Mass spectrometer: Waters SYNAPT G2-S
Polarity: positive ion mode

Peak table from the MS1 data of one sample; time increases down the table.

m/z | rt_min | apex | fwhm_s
312.323 | 12.43 | 2.2e2 | 12
263.234 | 12.48 | 2.9e2 | 17
245.150 | 12.48 | 2.8e2 | 11
195.117 | 12.48 | 2.3e2 | 15
233.149 | 12.48 | 2.1e2 | 24
427.286 | 12.49 | 4.0e2 | 11
439.347 | 12.49 | 3.2e2 | 7
247.237 | 12.49 | 3.1e2 | 15
669.639 | 12.49 | 3.0e2 | 13
98.063 | 12.49 | 2.9e2 | 9
415.252 | 12.49 | 2.7e2 | 7
355.248 | 12.49 | 2.5e2 | 6
197.124 | 12.49 | 2.5e2 | 14
158.090 | 12.49 | 1.5e2 | 13
706.528 | 12.49 | 1.5e2 | 12
371.186 | 12.51 | 3.8e2 | 4
548.342 | 12.51 | 2.6e2 | 9
179.100 | 12.51 | 2.6e2 | 4
139.080 | 12.51 | 2.2e2 | 9
91.046 | 12.51 | 1.7e2 | 11
617.402 | 12.52 | 3.4e2 | 3
209.148 | 12.52 | 3.1e2 | 7
111.071 | 12.53 | 4.1e2 | 14
215.122 | 12.53 | 3.6e2 | 23
161.090 | 12.53 | 2.6e2 | 9
701.430 | 12.53 | 2.5e2 | 6
598.107 | 12.53 | 2.5e2 | 12
341.266 | 12.53 | 2.4e2 | 13
119.078 | 12.53 | 2.1e2 | 18
205.116 | 12.53 | 1.9e2 | 14
113.052 | 12.53 | 1.4e2 | 3
281.244 | 12.54 | 4.0e2 | 15
595.395 | 12.54 | 3.4e2 | 4
162.096 | 12.54 | 2.7e2 | 12
170.087 | 12.54 | 2.3e2 | 3
504.306 | 12.54 | 2.0e2 | 4
199.175 | 12.54 | 1.7e2 | 4
595.382 | 12.55 | 2.4e2 | 8
371.227 | 12.55 | 1.7e2 | 13
535.411 | 12.56 | 3.3e2 | 8
